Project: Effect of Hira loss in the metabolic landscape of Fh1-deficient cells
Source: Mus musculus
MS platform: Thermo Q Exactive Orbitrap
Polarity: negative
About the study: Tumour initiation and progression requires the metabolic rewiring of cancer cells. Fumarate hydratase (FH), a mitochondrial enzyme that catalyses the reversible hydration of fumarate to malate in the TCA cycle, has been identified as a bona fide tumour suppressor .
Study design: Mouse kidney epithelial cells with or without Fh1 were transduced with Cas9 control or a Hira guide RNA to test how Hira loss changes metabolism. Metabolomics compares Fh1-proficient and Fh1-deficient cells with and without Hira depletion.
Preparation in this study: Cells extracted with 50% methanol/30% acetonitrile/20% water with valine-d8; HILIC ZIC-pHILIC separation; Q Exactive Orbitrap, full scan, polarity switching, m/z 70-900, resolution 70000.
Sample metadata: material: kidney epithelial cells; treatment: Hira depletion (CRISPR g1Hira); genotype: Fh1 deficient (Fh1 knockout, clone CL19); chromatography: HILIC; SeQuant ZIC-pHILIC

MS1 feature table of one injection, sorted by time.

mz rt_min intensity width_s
409.358 16.88 7.8e5 7
832.714 16.88 5.6e5 5
662.777 16.88 5.4e5 7
376.372 16.88 5.0e5 8
397.865 16.88 4.9e5 7
621.287 16.88 4.6e5 5
704.768 16.88 3.2e5 5
681.754 16.90 1.0e6 5
575.790 16.90 7.6e5 6
701.750 16.90 6.9e5 6
648.767 16.90 6.8e5 6
670.763 16.90 6.0e5 6
606.791 16.90 5.8e5 6
595.785 16.90 5.2e5 6
842.700 16.90 4.0e5 7
236.174 16.90 3.9e5 5
465.836 16.90 3.2e5 6
774.729 16.90 2.8e5 8
432.874 16.90 2.7e5 5
498.846 16.90 2.6e5 7
146.980 16.90 2.3e5 14
469.825 16.92 9.6e5 6
684.738 16.92 8.6e5 6
636.759 16.92 8.1e5 6
302.891 16.92 7.0e5 10
583.777 16.92 6.8e5 6
293.899 16.92 6.4e5 9
689.741 16.92 6.4e5 6
162.968 16.92 6.2e5 13
359.872 16.92 6.2e5 8
481.831 16.92 6.1e5 6
603.772 16.92 5.8e5 6
356.375 16.92 4.6e5 8
364.860 16.92 4.5e5 7
392.881 16.92 3.4e5 6
405.852 16.92 3.4e5 5
418.859 16.92 3.1e5 7
326.910 16.92 2.7e5 5
790.703 16.92 2.6e5 5
600.782 16.92 2.5e5 7
262.917 16.92 2.4e5 5
104.212 16.92 2.2e5 7
399.864 16.92 1.9e5 7
372.879 16.94 9.2e5 10
766.684 16.94 8.9e5 7
872.649 16.94 6.8e5 6
272.902 16.94 6.6e5 9
622.764 16.94 6.2e5 6
187.935 16.94 4.8e5 10
611.759 16.94 4.5e5 6
378.867 16.94 4.2e5 9
591.764 16.94 4.2e5 3
518.797 16.94 4.0e5 6
485.799 16.94 3.9e5 7
312.895 16.94 3.9e5 10
266.914 16.94 3.8e5 12
417.345 16.94 3.6e5 6
286.917 16.94 3.5e5 8
375.845 16.94 3.3e5 9
478.843 16.94 3.2e5 8
584.808 16.94 3.2e5 6
253.907 16.94 2.9e5 8
384.359 16.94 2.6e5 5
413.839 16.94 2.6e5 7
364.362 16.94 2.5e5 5
770.706 16.94 2.5e5 5
484.832 16.94 2.1e5 5
161.953 16.94 1.9e5 14
594.748 16.96 1.0e6 9
371.848 16.96 1.0e6 8
477.813 16.96 5.2e5 6
379.835 16.96 4.8e5 6
556.754 16.96 4.2e5 7
431.833 16.96 3.4e5 7
888.622 16.96 3.4e5 7
596.746 16.96 2.9e5 6
497.805 16.96 2.6e5 7
220.945 16.96 2.4e5 12
77.721 16.96 2.3e5 9
768.684 16.96 1.9e5 6
87.719 16.96 1.7e5 9
425.332 16.96 1.6e5 6
344.863 16.98 6.4e5 9
440.804 16.98 6.2e5 6
285.876 16.98 5.5e5 10
325.868 16.98 4.5e5 10
782.659 16.98 3.9e5 6
490.782 16.98 3.8e5 7
394.840 16.98 2.6e5 7
455.830 16.98 2.5e5 6
280.883 16.98 2.4e5 12
309.873 16.98 2.3e5 8
288.875 16.98 2.2e5 12
158.950 16.98 1.9e5 10
346.855 16.98 1.6e5 9
198.963 16.98 1.6e5 9
269.881 16.98 1.5e5 9
244.896 16.98 1.4e5 6
218.927 16.98 8.8e4 7
327.866 16.98 8.6e4 6
140.940 17.00 9.8e5 13
388.853 17.00 8.0e5 7
161.958 17.00 7.1e5 12
570.729 17.00 7.1e5 8
203.930 17.00 6.4e5 9
384.817 17.00 6.1e5 8
206.929 17.00 4.9e5 9
676.694 17.00 4.7e5 7
610.722 17.00 3.9e5 8
282.888 17.00 3.7e5 10
472.835 17.00 3.6e5 8
163.937 17.00 3.5e5 13
638.738 17.00 3.4e5 7
534.772 17.00 3.3e5 8
166.937 17.00 3.2e5 8
488.810 17.00 3.1e5 6
692.668 17.00 2.9e5 5
494.818 17.00 2.6e5 9
572.728 17.00 2.6e5 5
654.712 17.00 2.6e5 8
798.632 17.00 2.6e5 6
716.685 17.00 2.5e5 6
204.906 17.00 2.3e5 6
328.868 17.00 2.0e5 8
244.932 17.00 2.0e5 10
616.756 17.00 1.8e5 5
407.815 17.00 1.8e5 9
678.692 17.00 1.7e5 6
172.926 17.00 1.7e5 9
412.834 17.00 1.7e5 6
428.807 17.00 1.4e5 6
452.821 17.00 1.3e5 5
612.721 17.00 1.3e5 6
194.908 17.01 9.8e5 10
426.809 17.01 8.1e5 8
398.793 17.01 6.8e5 8
97.984 17.01 6.6e5 12
548.748 17.01 5.8e5 7
504.758 17.01 5.8e5 7
404.827 17.01 5.4e5 8
238.860 17.01 5.3e5 9
442.783 17.01 3.9e5 7
306.868 17.01 3.4e5 8
510.791 17.01 3.4e5 5
466.763 17.01 2.9e5 8
360.837 17.01 2.7e5 7
586.703 17.01 2.6e5 7
100.965 17.01 1.9e5 10
400.791 17.01 1.9e5 8
594.773 17.01 1.8e5 7
386.847 17.01 1.6e5 7
550.746 17.01 1.6e5 7
181.948 17.01 1.5e5 5
468.793 17.01 1.4e5 5
406.825 17.01 1.4e5 6
402.821 17.01 1.2e5 6
300.873 17.01 1.2e5 8
222.903 17.01 1.0e5 5
358.800 17.03 6.1e5 8
278.852 17.03 5.3e5 9
216.916 17.03 5.3e5 10
162.948 17.03 5.0e5 12
141.974 17.03 4.4e5 13
238.898 17.03 4.4e5 9
100.983 17.03 3.7e5 9
200.904 17.03 3.6e5 9
119.002 17.03 3.3e5 10
240.890 17.03 2.9e5 13
322.842 17.03 2.5e5 9
180.952 17.03 2.2e5 10
480.739 17.03 2.2e5 7
360.799 17.03 1.8e5 7
420.801 17.03 1.6e5 7
256.864 17.03 1.6e5 10
564.722 17.03 1.6e5 8
184.947 17.03 1.4e5 8
140.946 17.03 1.4e5 6
183.966 17.03 1.3e5 12
520.732 17.03 1.3e5 6
506.755 17.03 1.2e5 7
129.033 17.03 1.1e5 8
526.765 17.03 1.0e5 6
296.857 17.03 1.0e5 8
81.714 17.03 9.1e4 7
174.918 17.05 3.3e5 12
336.818 17.05 2.0e5 7
260.906 17.05 1.9e5 8
298.862 17.05 1.8e5 7
292.828 17.05 1.8e5 7
116.929 17.05 1.3e5 9
362.829 17.05 1.2e5 7
196.906 17.05 1.1e5 8
341.842 17.05 1.0e5 8
588.701 17.05 9.6e4 7
254.872 17.05 9.4e4 7
414.767 17.05 8.3e4 5
74.968 17.07 3.5e5 14
134.926 17.07 1.7e5 12
200.958 17.07 9.7e4 10
218.914 17.07 9.4e4 6
156.943 17.07 8.7e4 22
97.965 17.07 7.9e4 9
134.970 17.07 7.7e4 6
134.047 17.11 1.1e5 183
125.900 17.13 9.7e4 11
93.035 17.15 1.0e6 67
73.029 17.15 3.8e5 68
123.902 17.15 2.5e5 199
136.962 17.15 1.1e5 28
266.011 17.15 8.7e4 9
171.848 17.15 7.4e4 90
334.897 17.21 3.4e5 5
400.869 17.21 2.4e5 5
312.915 17.21 2.0e5 5
76.970 17.23 2.7e5 19
78.959 17.23 2.6e5 22
219.164 17.27 8.2e4 34
169.850 17.29 1.9e5 161
101.981 17.29 9.6e4 38
129.033 17.31 1.1e5 14
125.900 17.33 8.6e4 21
338.989 17.33 8.4e4 149
76.970 17.35 2.4e5 5
78.959 17.37 2.6e5 9
80.917 17.45 2.6e5 21
370.873 17.45 8.3e4 28
78.919 17.49 2.5e5 32
129.033 17.49 1.6e5 12
264.909 17.51 1.2e5 63
94.993 17.52 4.8e5 30
146.966 17.52 3.3e5 52
117.929 17.52 7.5e4 151
181.072 17.54 1.1e5 92
78.959 17.56 2.7e5 18
98.967 17.60 1.5e5 265
167.852 17.64 1.3e5 164
139.007 17.68 6.2e5 31
195.906 17.70 1.5e5 135
142.917 17.72 1.4e5 145
76.970 17.74 3.0e5 72
78.919 17.74 2.5e5 22
140.920 17.74 1.5e5 142
96.977 17.76 1.7e5 281
125.900 17.76 9.1e4 21
80.917 17.78 2.9e5 115
139.007 17.84 6.8e5 12
272.884 17.84 8.4e4 96
266.741 17.84 7.8e4 135
444.200 17.86 1.5e5 130
268.740 17.86 9.1e4 109
133.052 17.90 1.4e5 53
100.986 17.92 9.7e5 12
125.900 17.98 8.4e4 18
138.020 18.06 6.7e5 65
94.993 18.06 5.8e5 34
71.014 18.12 1.2e5 145
195.051 18.12 1.0e5 145
100.986 18.14 7.9e5 27
129.092 18.14 7.7e5 7
139.007 18.18 7.7e5 19
154.948 18.18 4.0e5 136
232.925 18.18 1.9e5 99
73.029 18.20 3.5e5 83
93.035 18.22 9.4e5 15
94.993 18.22 6.3e5 14
116.929 18.23 6.3e5 85
194.906 18.25 8.7e5 142
139.007 18.25 8.4e5 9
174.955 18.27 1.7e5 125
156.909 18.35 1.3e5 26
139.007 18.43 8.6e5 5
173.958 18.43 2.4e5 131
125.900 18.47 8.0e4 21
133.014 18.51 1.5e5 145
147.030 18.55 4.6e5 75
139.007 18.57 8.9e5 8
103.999 18.57 2.0e5 153
93.035 18.61 9.7e5 46
94.993 18.63 7.1e5 22
219.165 18.63 8.6e4 119
170.997 18.67 1.0e6 161
235.954 18.69 2.1e5 96
129.033 18.71 1.9e5 77
76.970 18.73 2.7e5 8
139.007 18.75 9.9e5 11
147.030 18.77 4.9e5 91
252.885 18.77 1.1e5 93
174.947 18.79 1.5e5 164
76.970 18.85 2.7e5 111
78.959 18.88 2.0e5 15
116.929 18.94 6.4e5 61
94.993 18.96 8.5e5 15
124.041 18.96 4.8e5 172
118.009 18.98 9.8e4 240
138.020 19.00 6.8e5 98
87.009 19.00 3.2e5 138
143.916 19.02 7.9e4 167
129.033 19.04 2.0e5 25
94.993 19.06 7.7e5 6
78.959 19.14 2.1e5 8
254.883 19.16 1.0e5 82
172.026 19.16 9.1e4 110
219.187 19.18 8.0e4 9
94.993 19.22 8.9e5 9
93.035 19.22 8.8e5 6
125.900 19.26 8.7e4 28
129.033 19.28 1.7e5 6
93.035 19.30 9.5e5 5
165.020 19.30 4.6e5 174
87.009 19.30 3.3e5 22
94.993 19.32 8.4e5 11
73.029 19.38 3.2e5 8
164.072 19.40 1.1e5 256
145.014 19.40 8.0e4 135
111.009 19.42 2.1e5 98
93.035 19.44 9.5e5 11
306.077 19.44 2.4e5 96
192.023 19.44 1.8e5 85
94.993 19.46 9.1e5 5
219.166 19.51 7.8e4 39
94.993 19.57 9.1e5 6
93.035 19.59 9.3e5 7
73.029 19.59 3.6e5 9
219.187 19.59 8.2e4 38
139.007 19.65 9.6e5 8
129.092 19.65 7.8e5 47
80.965 19.65 2.5e5 200
125.900 19.69 8.8e4 13
129.033 19.71 1.9e5 32
343.064 19.71 1.4e5 115
142.051 19.77 1.7e5 181
156.949 19.77 9.6e4 189
94.993 19.79 1.0e6 17
85.029 19.79 2.8e5 130
124.041 19.81 4.8e5 7
125.900 19.81 8.5e4 11
78.959 19.83 1.6e5 15
219.165 19.83 7.5e4 66
125.900 19.87 7.5e4 7
93.035 19.91 8.8e5 8
94.993 19.97 9.7e5 8
120.972 20.01 3.4e5 189
124.041 20.03 5.4e5 21
118.051 20.07 4.0e5 176
184.109 20.07 9.0e4 45
93.035 20.11 9.0e5 6
78.959 20.11 1.4e5 21
129.033 20.15 1.9e5 36
116.035 20.15 1.0e5 280
176.936 20.17 1.1e5 174
133.052 20.19 1.5e5 168
93.035 20.23 9.7e5 15
90.971 20.23 2.2e5 227
94.993 20.25 9.7e5 17
139.051 20.26 8.9e4 252
73.029 20.30 3.5e5 37
85.029 20.32 2.9e5 32
94.993 20.34 9.7e5 7
138.020 20.40 6.4e5 7
124.041 20.40 5.0e5 12
105.019 20.46 8.8e4 244
80.917 20.48 2.1e5 9
129.033 20.48 1.7e5 28
124.041 20.50 5.0e5 109
172.970 20.50 1.9e5 195
147.030 20.52 4.2e5 61
94.993 20.54 1.0e6 14
93.035 20.54 9.6e5 11
138.020 20.54 6.5e5 11
78.959 20.58 1.5e5 33
125.900 20.60 7.6e4 13
406.903 20.64 1.6e5 54
250.948 20.66 1.1e5 163
117.929 20.66 1.0e5 38
154.960 20.66 7.7e4 162
194.906 20.68 1.0e6 45
116.929 20.68 7.8e5 45
80.917 20.68 3.9e5 12
78.919 20.74 3.6e5 19
208.935 20.74 9.6e4 75
136.992 20.76 3.2e5 24
76.970 20.78 2.3e5 11
328.926 20.78 9.8e4 110
73.029 20.84 3.4e5 38
308.058 20.86 1.1e5 209
195.906 20.88 1.7e5 41
272.884 20.88 1.0e5 44
80.917 20.91 4.6e5 12
154.948 20.91 3.9e5 31
85.029 20.95 2.8e5 57
129.033 20.97 1.2e5 42
142.917 20.99 2.1e5 83
140.920 20.99 2.0e5 97
235.122 20.99 1.1e5 32
78.959 20.99 9.1e4 47
461.131 20.99 7.4e4 57
93.035 21.01 9.9e5 18
80.917 21.05 4.5e5 5
111.000 21.07 1.1e5 21
361.261 21.07 8.6e4 14
